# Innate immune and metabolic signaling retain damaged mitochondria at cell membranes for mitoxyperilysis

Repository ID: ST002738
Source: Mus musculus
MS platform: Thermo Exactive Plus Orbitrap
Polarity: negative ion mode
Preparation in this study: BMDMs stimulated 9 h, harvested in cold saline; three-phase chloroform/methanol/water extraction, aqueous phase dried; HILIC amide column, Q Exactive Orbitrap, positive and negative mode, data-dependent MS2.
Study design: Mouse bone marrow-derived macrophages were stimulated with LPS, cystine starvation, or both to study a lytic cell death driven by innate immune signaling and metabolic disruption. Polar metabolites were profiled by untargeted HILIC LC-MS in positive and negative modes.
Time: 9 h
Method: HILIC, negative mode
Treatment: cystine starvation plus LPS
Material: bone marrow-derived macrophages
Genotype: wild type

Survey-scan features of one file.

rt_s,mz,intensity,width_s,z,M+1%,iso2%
874,552.4960,4.0e5,10,-,-,-
874,780.2894,4.0e5,10,-,-,-
874,710.3510,3.9e5,10,-,-,-
874,636.4173,3.9e5,10,-,-,-
874,562.4838,2.9e5,10,-,-,-
874,778.2924,2.7e5,10,-,-,-
874,488.5504,2.6e5,10,-,-,-
874,782.2868,2.4e5,10,-,-,-
874,264.7559,2.3e5,10,-,-,-
874,626.4307,2.1e5,10,-,-,-
874,854.2232,2.0e5,10,-,-,-
874,784.2847,1.8e5,10,-,-,-
874,855.9211,1.8e5,12,-,-,-
874,134.9433,1.7e5,10,-,-,-
874,856.2202,1.5e5,10,-,-,-
874,414.6183,1.2e5,10,-,-,-
874,188.8258,1.2e5,10,-,-,-
874,294.7315,1.0e5,10,-,-,-
874,854.9220,9.3e4,14,2,97,-
874,786.2817,9.2e4,10,-,-,-
874,891.8865,9.1e4,12,2,90,-
874,852.2266,8.8e4,10,-,-,-
874,316.7225,8.0e4,12,-,-,-
874,135.9208,7.6e4,10,-,-,-
874,125.9462,7.0e4,12,-,-,-
874,156.9909,6.2e4,10,-,-,-
874,239.9052,5.2e4,26,-,-,-
874,744.3199,5.2e4,10,-,-,-
874,819.2533,4.8e4,10,-,-,-
874,314.7253,4.5e4,10,-,-,-
874,318.7198,4.4e4,17,-,-,-
877,720.8993,7.7e4,14,2,74,-
879,154.9337,6.1e4,43,-,-,-
879,127.8697,4.0e4,31,-,-,-
879,217.0028,2.8e4,60,-,-,-
881,311.1067,3.9e5,10,-,-,-
881,127.8734,9.6e4,12,-,-,-
881,160.8634,5.9e4,10,-,-,-
881,272.0773,5.6e4,7,-,-,-
881,729.3980,5.5e4,9,2,60,-
881,74.0243,3.6e4,12,-,-,-
884,307.1118,7.7e5,9,1,16,-
884,215.0326,7.1e5,14,1,7,31
884,243.0618,5.3e5,9,-,-,-
884,170.8293,4.8e5,9,-,-,-
884,832.4697,3.4e5,12,2,79,-
884,196.0283,2.9e5,9,-,-,-
884,138.8601,2.3e5,70,-,-,-
884,783.9038,2.2e5,12,1,67,-
884,115.0400,1.7e5,33,-,-,-
884,247.1118,1.7e5,7,-,-,-
884,83.0248,1.3e5,19,-,-,-
884,117.0557,1.1e5,19,-,-,-
884,169.8320,1.0e5,9,-,-,-
884,261.0544,1.0e5,12,-,-,-
884,157.0507,9.5e4,45,-,-,-
884,178.0176,9.3e4,9,-,-,-
884,785.4045,9.1e4,7,-,-,-
884,111.0200,8.1e4,14,-,-,-
884,129.8704,7.0e4,14,-,-,-
884,106.9228,6.4e4,7,-,-,-
884,125.9002,5.4e4,16,-,-,-
884,108.9197,5.4e4,12,-,-,-
884,179.0348,4.6e4,9,-,-,-
884,162.7847,4.5e4,19,-,-,-
884,246.0170,4.2e4,9,-,-,-
884,160.7882,4.0e4,19,-,-,-
884,221.9834,3.9e4,12,-,-,-
884,131.0713,3.4e4,29,-,-,-
886,128.0353,5.2e5,14,-,-,-
886,167.8345,4.1e5,16,-,-,-
886,257.9601,4.0e5,9,-,-,-
886,87.0085,3.6e5,74,-,-,-
886,116.0352,3.5e5,14,-,-,-
886,129.0557,3.4e5,40,-,-,-
886,131.0349,2.7e5,47,-,-,-
886,150.0419,2.1e5,7,-,-,-
886,98.0247,1.9e5,38,-,-,-
886,259.9569,1.9e5,9,-,-,-
886,159.0663,1.9e5,26,-,-,-
886,158.0824,1.8e5,14,-,-,-
886,170.8321,1.8e5,9,-,-,-
886,173.0819,1.6e5,19,-,-,-
886,283.0815,1.6e5,7,-,-,-
886,102.0196,1.5e5,12,-,-,-
886,119.0349,1.4e5,16,-,-,-
886,88.0038,1.1e5,16,-,-,-
886,319.0580,1.1e5,7,-,-,-
886,201.1132,8.8e4,21,-,-,-
886,137.0243,8.8e4,38,-,-,-
886,143.0348,8.6e4,19,-,-,-
886,824.9596,7.5e4,7,-,-,-
886,193.8133,7.2e4,21,-,-,-
886,826.4526,7.0e4,7,2,53,-
886,171.0662,6.3e4,19,-,-,-
886,179.0560,5.5e4,7,-,-,-
886,172.8297,5.4e4,19,-,-,-
886,141.0304,4.5e4,7,-,-,-
889,145.0506,2.1e5,40,-,-,-
889,187.0975,1.6e5,19,-,-,-
